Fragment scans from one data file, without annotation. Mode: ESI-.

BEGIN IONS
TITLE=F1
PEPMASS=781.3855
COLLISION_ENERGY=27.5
59.0125 21
72.9918 77
75.0075 51
105.0182 999
END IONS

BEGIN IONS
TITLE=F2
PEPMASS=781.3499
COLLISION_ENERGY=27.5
60.9917 175
61.9870 55
87.0076 23
88.0028 24
88.9867 999
89.0231 107
293.2119 21
END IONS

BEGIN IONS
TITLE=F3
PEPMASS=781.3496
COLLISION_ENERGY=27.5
59.0125 61
60.9918 166
61.9870 29
71.0126 51
87.0076 29
88.0029 22
88.9868 999
89.0232 117
101.0233 40
291.1967 89
323.2225 170
397.1347 117
415.1462 83
END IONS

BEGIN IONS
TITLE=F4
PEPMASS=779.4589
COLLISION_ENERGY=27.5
59.0125 194
71.0126 33
89.0232 27
101.0233 30
167.1068 31
179.1436 29
195.1384 82
205.1228 94
223.1335 999
224.1371 65
235.0818 20
253.0928 77
277.2173 671
278.2205 65
441.2122 24
459.2239 134
460.2274 20
END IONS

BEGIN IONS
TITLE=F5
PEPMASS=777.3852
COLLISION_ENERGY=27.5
57.0332 47
59.0126 84
61.9870 419
71.0126 100
78.9578 210
89.0231 54
99.0077 69
101.0232 999
102.0183 59
151.1121 135
152.9948 74
169.1226 639
197.1167 109
211.1333 51
213.1119 84
277.2179 144
291.1960 64
309.2061 51
397.1352 241
415.1455 97
741.4066 903
742.4085 199
END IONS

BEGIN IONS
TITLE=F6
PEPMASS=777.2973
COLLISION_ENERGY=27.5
96.9590 74
136.0157 125
151.0028 88
151.0391 161
166.0263 252
181.0498 369
189.0549 124
190.0627 95
191.0341 94
205.0500 92
206.0577 99
221.0814 295
297.0767 98
309.0768 99
327.1237 82
342.1104 291
357.1343 999
358.1374 110
387.1449 468
567.2231 233
597.2338 784
598.2375 169
END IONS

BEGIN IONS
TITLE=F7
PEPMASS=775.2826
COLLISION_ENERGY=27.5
59.0125 217
71.0126 172
89.0231 134
101.0232 103
119.0342 71
136.0157 127
137.0232 174
151.0393 122
165.0184 959
166.0260 115
177.0185 272
179.0343 135
180.0421 613
181.0497 140
192.0422 220
195.0656 782
207.0657 362
210.0527 153
225.0764 999
283.0235 88
387.1457 212
613.2273 154
END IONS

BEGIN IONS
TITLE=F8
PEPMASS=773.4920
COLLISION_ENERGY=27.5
59.0125 270
71.0125 188
85.0282 45
89.0231 183
101.0232 133
113.0232 75
119.0339 82
141.0910 23
159.1017 37
321.1552 999
322.1587 74
END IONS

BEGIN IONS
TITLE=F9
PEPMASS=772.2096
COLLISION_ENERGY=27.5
151.0030 167
259.0241 159
271.0247 294
272.0326 515
285.0416 348
286.0484 244
297.0398 212
301.0339 220
325.0346 159
331.0461 159
355.0469 286
412.0833 354
454.0940 158
472.1029 470
484.1036 161
502.1144 313
592.1467 406
652.1674 931
653.1697 238
682.1764 606
754.1970 276
772.2096 999
END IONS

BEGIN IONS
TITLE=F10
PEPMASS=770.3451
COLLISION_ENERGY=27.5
61.9870 999
END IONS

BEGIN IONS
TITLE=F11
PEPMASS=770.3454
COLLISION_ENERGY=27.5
61.9870 999
END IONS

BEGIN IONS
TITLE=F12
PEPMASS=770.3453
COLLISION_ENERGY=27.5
61.9870 999
209.1177 20
END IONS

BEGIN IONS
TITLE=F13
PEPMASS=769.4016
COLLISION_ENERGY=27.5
59.0125 72
69.0332 44
71.0125 65
89.0232 23
101.0233 44
123.0805 23
125.0962 23
151.1118 28
161.0964 36
171.1016 29
179.1073 56
181.1230 23
197.1177 772
198.1210 41
209.1176 25
225.1135 26
241.1068 36
253.0925 34
291.1965 102
309.2071 94
477.1957 31
769.4018 999
END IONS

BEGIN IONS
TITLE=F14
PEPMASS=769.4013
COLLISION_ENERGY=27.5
59.0126 64
69.0333 40
71.0123 69
99.0077 32
101.0232 34
111.0806 54
125.0959 37
161.0964 38
169.1224 32
171.1018 57
179.1067 84
181.1225 35
197.1177 671
199.1332 35
207.1014 71
209.1176 51
225.1124 108
243.1234 38
253.0923 35
291.1957 55
309.2074 83
769.4013 999
END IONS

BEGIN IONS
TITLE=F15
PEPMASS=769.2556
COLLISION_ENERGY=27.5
85.0281 56
109.0285 28
129.0177 32
133.0284 105
149.0235 44
163.0020 30
205.0348 32
235.7284 26
284.0322 91
285.0392 68
297.0413 140
298.0472 89
299.0567 121
311.0574 36
327.0509 999
328.0522 86
340.2865 27
357.0608 229
388.0689 29
447.0930 918
448.0960 129
760.0613 31
END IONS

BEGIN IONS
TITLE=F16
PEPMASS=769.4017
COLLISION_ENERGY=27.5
59.0125 95
69.0333 60
71.0126 107
85.0283 69
89.0232 52
101.0232 87
125.0962 53
161.0964 45
171.1019 193
179.1072 79
195.1383 74
197.1177 747
198.1209 43
205.1233 50
223.1335 549
235.0820 102
253.0925 148
291.1965 273
309.2070 200
327.2176 388
459.2273 89
769.4014 999
END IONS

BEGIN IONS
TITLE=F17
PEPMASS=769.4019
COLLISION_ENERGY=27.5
59.0126 66
61.9871 21
69.0333 46
71.0125 51
101.0232 52
111.0804 36
113.0234 24
125.0960 25
161.0963 37
169.1225 22
171.1021 42
179.1070 76
197.1177 943
198.1208 45
209.1183 25
211.1335 22
223.0973 34
241.1076 40
253.0928 49
291.1971 40
309.2066 54
769.4014 999
END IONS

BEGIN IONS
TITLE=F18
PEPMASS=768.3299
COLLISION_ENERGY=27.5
61.9870 999
END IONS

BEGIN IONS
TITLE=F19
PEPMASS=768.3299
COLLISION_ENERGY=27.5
61.9870 999
END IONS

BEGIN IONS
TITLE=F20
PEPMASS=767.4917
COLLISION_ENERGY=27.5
60.9918 151
88.0028 50
88.9868 999
89.0231 79
END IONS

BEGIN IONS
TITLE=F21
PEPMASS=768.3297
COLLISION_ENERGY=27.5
61.9870 999
END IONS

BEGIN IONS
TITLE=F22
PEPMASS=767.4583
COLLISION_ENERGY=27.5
59.0125 163
71.0126 27
80.9640 28
183.1382 70
211.1334 999
212.1368 68
253.0929 61
277.2172 443
278.2204 48
447.2242 64
END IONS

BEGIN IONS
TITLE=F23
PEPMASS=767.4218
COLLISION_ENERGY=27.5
59.0125 60
61.9871 95
69.0333 31
71.0126 40
75.0073 24
89.0231 30
101.0234 26
167.1069 40
171.1019 31
179.1071 26
179.1434 39
195.1383 124
205.1226 107
209.1174 57
223.1335 999
224.1365 66
245.1917 25
253.0926 81
289.1810 147
307.1913 175
445.2078 24
543.2817 26
END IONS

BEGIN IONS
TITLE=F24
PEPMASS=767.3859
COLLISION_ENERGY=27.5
59.0125 98
69.0333 59
71.0125 80
101.0230 59
125.0961 83
161.0961 44
179.1071 87
197.1176 960
198.1211 60
209.1175 89
221.1178 70
223.1333 111
225.1127 57
239.1284 51
241.1084 50
253.0927 70
289.1813 58
307.1912 51
309.2078 61
477.1991 46
669.3115 73
767.3860 999
END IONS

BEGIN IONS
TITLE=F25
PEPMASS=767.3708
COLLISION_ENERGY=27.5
60.9918 160
87.0076 24
88.0027 29
88.9868 999
89.0231 149
531.3320 23
END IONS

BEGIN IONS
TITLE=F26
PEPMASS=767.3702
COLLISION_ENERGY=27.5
61.9870 74
72.9918 43
75.0074 999
293.2121 152
397.1348 52
415.1456 58
END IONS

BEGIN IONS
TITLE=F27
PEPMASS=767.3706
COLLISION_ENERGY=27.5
59.0125 201
61.9870 999
71.0126 130
85.0283 42
87.0073 32
89.0232 114
97.0284 53
101.0233 107
113.0230 42
119.0340 28
125.0232 41
165.1278 50
171.1013 41
197.1166 26
235.0817 31
247.2064 50
291.1961 259
309.2071 694
310.2110 67
397.1340 279
398.1391 36
415.1464 279
END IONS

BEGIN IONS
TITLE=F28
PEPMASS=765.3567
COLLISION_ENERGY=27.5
59.0126 538
61.9870 681
71.0126 497
89.0233 316
97.0647 149
101.0231 294
108.0205 152
113.0235 152
125.0234 139
152.0106 195
165.1275 143
181.1228 166
209.1179 480
227.1283 217
235.0814 134
245.1908 130
289.1812 231
307.1917 999
397.1350 576
415.1461 415
607.2604 451
705.3337 171
END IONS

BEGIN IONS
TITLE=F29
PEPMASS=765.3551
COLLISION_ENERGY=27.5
59.0125 377
61.9870 229
71.0125 323
89.0232 254
97.0285 102
101.0232 268
113.0232 134
119.0342 92
125.0234 69
125.0962 87
163.1119 82
185.1174 90
191.1432 89
209.1177 199
235.0827 92
245.1905 190
289.1810 999
290.1850 87
307.1915 974
308.1936 82
397.1350 590
415.1455 475
END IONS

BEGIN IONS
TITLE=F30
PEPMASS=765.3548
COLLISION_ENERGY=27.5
60.9918 179
87.0075 38
88.0028 36
88.9868 999
89.0232 242
END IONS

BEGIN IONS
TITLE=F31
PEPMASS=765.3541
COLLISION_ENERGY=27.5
60.9918 178
87.0075 43
88.0028 32
88.9868 999
89.0232 287
END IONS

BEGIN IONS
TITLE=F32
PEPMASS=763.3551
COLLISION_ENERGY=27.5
61.9870 23
183.0443 20
211.0399 30
227.0344 64
255.0301 91
271.0255 25
272.0317 38
283.0248 999
284.0278 89
297.0396 23
325.0355 69
403.0674 106
615.3196 22
643.3141 51
763.3551 465
END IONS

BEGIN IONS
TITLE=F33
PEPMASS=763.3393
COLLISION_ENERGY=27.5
59.0126 176
61.9871 70
71.0126 161
87.0076 42
88.9870 48
89.0232 114
101.0233 111
113.0235 59
125.0236 32
171.1023 62
179.0553 30
195.1378 55
211.1334 56
223.1332 31
235.0817 40
275.2013 32
283.0243 34
293.2122 999
294.2162 80
305.1751 62
397.1350 279
415.1458 301
END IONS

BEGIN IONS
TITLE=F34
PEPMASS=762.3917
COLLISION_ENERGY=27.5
61.9870 999
END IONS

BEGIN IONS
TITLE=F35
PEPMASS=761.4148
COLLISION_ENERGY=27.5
71.0125 105
78.9847 73
79.9561 145
80.9639 873
85.0281 37
87.0074 40
94.9796 197
96.9584 23
101.0231 31
106.9793 46
122.9745 48
125.0228 33
134.9747 69
148.9910 62
152.9852 64
164.9855 138
206.9959 26
225.0070 202
255.2327 23
281.2482 58
505.1738 31
761.4136 999
END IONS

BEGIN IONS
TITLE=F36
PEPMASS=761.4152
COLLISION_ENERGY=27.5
71.0125 96
78.9846 79
79.9561 169
80.9639 889
85.0283 30
87.0076 33
94.9797 233
96.9589 19
97.0281 20
101.0232 26
106.9797 44
122.9746 43
125.0234 36
134.9750 51
136.9907 22
148.9910 67
152.9856 66
164.9857 144
206.9961 34
225.0071 207
505.1758 26
761.4144 999
END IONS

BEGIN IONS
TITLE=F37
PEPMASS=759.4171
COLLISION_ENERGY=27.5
59.0125 80
61.9870 63
71.0124 33
89.0232 25
101.0231 28
111.0804 27
169.1217 23
171.1018 999
172.1051 42
197.1180 89
209.1181 47
211.1324 30
229.1438 35
235.0821 55
253.0924 105
288.0276 29
291.1967 197
292.2000 28
309.2072 387
310.2108 66
311.2189 27
407.1910 24
END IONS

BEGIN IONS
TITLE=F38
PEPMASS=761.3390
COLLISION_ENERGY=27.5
61.9871 23
171.1015 27
211.0390 28
227.0346 62
239.0347 20
255.0296 94
271.0258 30
272.0325 36
283.0247 999
284.0288 86
297.0398 22
325.0349 67
403.0667 121
613.3017 23
641.2960 53
761.3380 452
END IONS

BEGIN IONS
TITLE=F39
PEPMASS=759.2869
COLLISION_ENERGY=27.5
61.9870 102
171.1017 436
185.1180 87
209.1175 148
210.1216 71
211.1327 69
253.0930 68
259.0246 232
271.0253 66
286.0127 96
287.0199 738
288.0270 330
291.1967 77
299.0197 82
309.2069 235
315.0145 507
317.0302 116
345.0263 203
639.2446 745
640.2459 128
669.2539 261
759.2881 999
END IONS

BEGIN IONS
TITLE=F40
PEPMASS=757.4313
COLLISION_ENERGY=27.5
59.0125 79
61.9870 259
71.0126 278
78.9578 999
96.9682 75
152.9949 500
171.1019 308
197.1178 75
199.0970 51
201.1120 68
207.1025 63
211.1331 69
225.1127 56
253.0923 58
277.2173 234
291.1966 169
293.2123 167
309.2074 97
311.2225 202
445.1993 140
447.2153 182
757.4296 611
END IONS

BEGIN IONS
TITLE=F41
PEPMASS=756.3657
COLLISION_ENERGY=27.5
61.9870 999
209.1178 37
END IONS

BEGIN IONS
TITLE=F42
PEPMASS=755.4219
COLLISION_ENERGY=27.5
59.0125 147
61.9870 80
71.0127 42
78.9578 123
152.9950 78
169.1225 999
170.1259 61
171.1021 243
209.1174 52
235.0820 53
253.0928 80
277.2170 654
278.2213 58
291.1967 43
309.2069 62
311.2228 79
405.2136 63
445.1983 38
709.4135 128
710.4230 40
727.4257 101
755.4133 154
END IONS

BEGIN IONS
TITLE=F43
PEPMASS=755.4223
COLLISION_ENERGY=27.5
59.0125 83
71.0126 73
101.0233 66
163.1120 63
165.1278 56
171.1017 73
181.1226 57
199.1334 70
207.1017 67
209.1177 999
210.1213 69
211.1333 67
225.1128 102
227.1283 212
243.1232 55
253.0924 148
291.1967 253
293.2121 77
309.2070 699
310.2107 75
545.2963 87
755.4217 219
END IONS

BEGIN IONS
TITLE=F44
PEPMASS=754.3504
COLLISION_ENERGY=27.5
61.9870 999
END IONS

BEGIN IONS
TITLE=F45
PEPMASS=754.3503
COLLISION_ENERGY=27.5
61.9870 999
END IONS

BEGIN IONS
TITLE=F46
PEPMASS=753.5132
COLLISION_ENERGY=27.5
61.9870 122
72.9918 38
75.0074 999
83.0488 42
225.1607 21
677.4972 52
693.4908 209
694.4934 36
END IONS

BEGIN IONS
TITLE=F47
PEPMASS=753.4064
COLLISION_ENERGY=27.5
59.0126 67
69.0333 42
71.0126 74
89.0231 31
101.0232 38
113.0233 24
125.0960 25
151.1114 31
161.0962 42
179.1067 82
195.1383 42
197.1176 948
198.1211 44
207.1020 30
209.1178 64
223.1333 38
225.1128 35
241.1072 43
253.0925 44
293.2117 118
477.1972 28
753.4064 999
END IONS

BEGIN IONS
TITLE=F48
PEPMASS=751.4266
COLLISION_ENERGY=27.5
59.0125 67
69.0332 28
71.0125 46
89.0232 31
101.0232 43
111.0804 62
167.1071 26
169.1226 23
179.1434 37
195.1383 106
197.1176 282
205.1227 89
211.1331 37
223.1334 999
224.1369 68
235.0823 45
253.0926 157
291.1965 200
309.2070 527
310.2105 58
459.2237 101
751.4219 37
END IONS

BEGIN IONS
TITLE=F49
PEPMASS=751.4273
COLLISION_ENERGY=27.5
59.0125 91
71.0125 90
89.0232 47
101.0231 66
167.1071 44
179.1436 44
195.1384 182
205.1227 104
221.1180 86
223.1335 999
224.1369 57
235.0817 60
239.1284 44
253.0926 138
273.1866 39
291.1966 394
293.2123 92
309.2070 986
310.2105 100
459.2242 98
545.2968 175
751.4271 89
END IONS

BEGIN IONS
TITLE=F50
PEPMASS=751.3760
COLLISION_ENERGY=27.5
59.0126 263
61.9870 999
71.0126 256
73.0281 55
85.0282 57
87.0075 47
89.0232 186
97.0282 53
101.0233 198
113.0230 90
119.0338 43
125.0236 72
161.0443 40
225.1125 41
235.0822 82
235.1700 135
275.2020 136
293.2123 548
294.2154 46
397.1350 682
398.1374 56
415.1456 315
END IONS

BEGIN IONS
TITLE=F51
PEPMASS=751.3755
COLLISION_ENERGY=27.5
59.0126 329
61.9870 999
71.0125 295
72.9918 55
80.9639 49
85.0280 71
89.0231 185
101.0233 156
113.0232 89
119.0342 63
125.0233 93
161.0449 59
209.1173 57
235.0820 71
235.1697 307
253.0927 49
275.2012 479
293.2123 921
294.2156 110
397.1346 776
398.1380 79
415.1445 447
END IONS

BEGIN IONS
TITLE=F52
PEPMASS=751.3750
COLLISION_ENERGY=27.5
72.9918 28
75.0075 999
277.2172 28
397.1352 56
415.1460 20
END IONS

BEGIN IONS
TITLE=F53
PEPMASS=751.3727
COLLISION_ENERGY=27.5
59.0125 24
71.0126 22
72.9917 33
75.0074 999
197.1178 50
223.1333 68
277.2174 31
291.1965 40
309.2073 27
397.1352 63
END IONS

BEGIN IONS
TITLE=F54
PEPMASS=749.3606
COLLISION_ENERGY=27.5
59.0125 227
61.9870 301
71.0126 218
85.0284 44
89.0231 135
97.0283 46
101.0234 157
113.0234 81
119.0338 53
125.0237 55
165.1273 175
179.0563 39
235.0820 63
247.2070 73
273.1866 44
291.1968 999
292.1999 68
397.1350 596
397.1865 36
398.1383 41
415.1461 298
689.3426 39
END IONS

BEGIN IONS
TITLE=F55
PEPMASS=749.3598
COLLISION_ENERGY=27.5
59.0125 208
61.9870 118
71.0125 188
73.0281 30
83.0125 27
85.0282 48
87.0075 38
89.0232 153
101.0232 111
113.0234 64
119.0340 41
125.0231 56
165.1275 161
179.0551 33
235.0817 60
247.2066 87
273.1859 58
291.1965 999
292.2003 101
397.1347 546
398.1367 57
415.1456 300
END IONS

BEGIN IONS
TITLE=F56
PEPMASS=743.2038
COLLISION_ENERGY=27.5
59.0125 75
71.0125 118
72.9919 29
75.0075 100
85.0283 89
87.0073 36
95.0126 46
99.0075 58
113.0232 138
121.0285 521
231.0504 31
249.0354 20
249.0613 358
250.0641 28
371.0982 999
372.1013 98
END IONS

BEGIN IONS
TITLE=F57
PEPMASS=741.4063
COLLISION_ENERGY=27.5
59.0124 68
61.9870 932
63.9913 120
71.0125 54
97.0645 43
101.0235 40
113.0230 37
151.1120 141
161.0447 24
169.1225 668
185.1177 78
195.1387 25
211.1330 31
213.1127 97
235.0826 25
253.0918 39
291.1964 154
293.2122 57
309.2069 219
449.2018 55
545.2965 23
741.4068 999
END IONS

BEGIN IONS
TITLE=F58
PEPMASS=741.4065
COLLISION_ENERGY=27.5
59.0125 77
61.9870 25
71.0126 57
89.0231 37
97.0285 27
97.0647 40
101.0232 52
151.1120 155
169.1226 862
170.1261 40
171.1023 42
185.1173 43
195.1023 25
197.1177 88
211.1333 44
213.1125 129
253.0923 48
291.1964 93
309.2074 108
431.1917 31
449.2037 60
741.4068 999
END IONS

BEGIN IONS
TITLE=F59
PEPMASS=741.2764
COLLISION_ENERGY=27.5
61.9870 999
63.9913 110
169.1224 25
185.1176 22
209.1178 72
210.1213 32
211.1338 79
212.1368 36
259.0247 77
287.0197 298
288.0255 50
291.1965 30
293.2118 41
294.2154 38
309.2068 50
315.0148 182
317.0304 47
345.0251 64
621.2339 252
622.2394 39
651.2449 91
741.2776 275
END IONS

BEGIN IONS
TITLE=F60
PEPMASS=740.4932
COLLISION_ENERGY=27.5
61.9870 999
END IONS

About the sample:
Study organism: Bombax ceiba
MS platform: Q Exactive
Project: Reference metabolome of Bombax ceiba, several tissues, redundant spectra removed
